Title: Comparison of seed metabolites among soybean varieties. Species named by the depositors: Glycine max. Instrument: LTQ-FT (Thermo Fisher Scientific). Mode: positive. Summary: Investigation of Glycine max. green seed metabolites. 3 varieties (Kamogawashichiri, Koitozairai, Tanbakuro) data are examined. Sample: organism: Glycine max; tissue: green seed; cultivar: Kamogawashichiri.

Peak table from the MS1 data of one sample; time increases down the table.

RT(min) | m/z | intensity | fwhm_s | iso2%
56.68 | 773.950 | 8.2e4 | 8 | -
56.68 | 980.189 | 7.6e4 | 8 | -
56.68 | 807.170 | 6.7e4 | 6 | -
56.68 | 807.370 | 6.3e4 | 6 | -
56.68 | 807.570 | 5.7e4 | 8 | -
56.68 | 807.772 | 5.6e4 | 6 | -
56.68 | 966.472 | 4.3e4 | 8 | -
56.68 | 966.371 | 4.1e4 | 8 | -
56.68 | 773.107 | 4.0e4 | 8 | -
56.68 | 966.223 | 3.8e4 | 6 | -
56.68 | 1008.461 | 3.7e4 | 6 | -
56.68 | 807.971 | 3.6e4 | 6 | -
56.68 | 773.374 | 3.3e4 | 10 | -
56.68 | 784.512 | 2.9e4 | 8 | -
56.68 | 1287.579 | 2.9e4 | 6 | -
56.68 | 980.474 | 2.7e4 | 8 | -
56.68 | 784.977 | 2.4e4 | 10 | -
56.68 | 539.628 | 2.3e4 | 10 | -
56.68 | 784.797 | 2.2e4 | 10 | -
56.68 | 269.813 | 2.2e4 | 6 | -
56.68 | 1008.929 | 2.2e4 | 6 | -
56.68 | 359.750 | 2.1e4 | 8 | -
56.68 | 966.558 | 2.0e4 | 8 | -
56.68 | 773.066 | 2.0e4 | 8 | -
56.68 | 772.907 | 1.9e4 | 8 | -
56.68 | 773.467 | 1.8e4 | 8 | -
56.68 | 965.869 | 1.8e4 | 8 | -
56.68 | 966.395 | 1.7e4 | 8 | -
56.68 | 784.597 | 1.5e4 | 10 | -
56.68 | 807.324 | 1.5e4 | 6 | -
56.68 | 1009.282 | 1.5e4 | 10 | -
56.68 | 966.531 | 1.3e4 | 8 | -
56.68 | 154.179 | 1.3e4 | 8 | -
56.68 | 1008.750 | 1.3e4 | 6 | -
56.68 | 784.668 | 1.3e4 | 8 | -
56.68 | 980.408 | 1.3e4 | 10 | -
56.68 | 773.910 | 1.3e4 | 8 | -
56.68 | 965.970 | 1.3e4 | 10 | -
56.68 | 483.202 | 1.3e4 | 8 | -
56.68 | 980.254 | 1.3e4 | 6 | -
56.68 | 269.810 | 1.2e4 | 10 | -
56.68 | 807.523 | 1.2e4 | 6 | -
56.68 | 981.228 | 1.2e4 | 10 | -
56.68 | 483.328 | 1.1e4 | 8 | -
56.68 | 1344.614 | 1.1e4 | 10 | -
56.68 | 784.489 | 1.1e4 | 8 | -
56.68 | 773.433 | 1.1e4 | 8 | -
56.68 | 773.870 | 1.1e4 | 8 | -
56.68 | 483.210 | 1.0e4 | 8 | -
56.68 | 772.972 | 1.0e4 | 12 | -
56.68 | 483.336 | 9.8e3 | 8 | -
56.68 | 386.565 | 9.2e3 | 10 | -
56.68 | 1288.128 | 9.1e3 | 10 | -
56.71 | 966.435 | 2.9e5 | 8 | -
56.71 | 784.754 | 2.0e5 | 8 | -
56.71 | 773.349 | 2.0e5 | 8 | -
56.71 | 784.954 | 1.8e5 | 8 | -
56.71 | 773.148 | 1.7e5 | 8 | -
56.71 | 784.553 | 1.7e5 | 10 | -
56.71 | 980.440 | 1.6e5 | 10 | -
56.71 | 773.550 | 1.5e5 | 8 | -
56.71 | 965.934 | 1.3e5 | 8 | -
56.71 | 785.154 | 1.1e5 | 8 | -
56.71 | 773.750 | 1.1e5 | 10 | -
56.71 | 772.948 | 8.3e4 | 8 | -
56.71 | 784.353 | 4.9e4 | 10 | -
56.71 | 773.308 | 3.6e4 | 8 | -
56.71 | 784.712 | 2.8e4 | 8 | -
56.71 | 773.576 | 2.6e4 | 10 | -
56.71 | 980.375 | 2.1e4 | 8 | -
56.71 | 980.726 | 2.0e4 | 10 | -
56.71 | 806.970 | 1.9e4 | 8 | -
56.71 | 773.709 | 1.9e4 | 8 | -
56.71 | 785.177 | 1.5e4 | 8 | -
56.71 | 980.660 | 1.4e4 | 10 | -
56.71 | 967.002 | 1.4e4 | 10 | -
56.71 | 1306.584 | 1.3e4 | 10 | -
56.71 | 215.850 | 1.2e4 | 10 | -
56.71 | 269.815 | 1.2e4 | 10 | -
56.71 | 981.127 | 9.8e3 | 10 | -
56.71 | 784.310 | 9.4e3 | 8 | -
56.74 | 539.620 | 1.1e4 | 16 | -
56.74 | 784.533 | 1.1e4 | 12 | -
56.77 | 784.734 | 1.0e4 | 14 | -
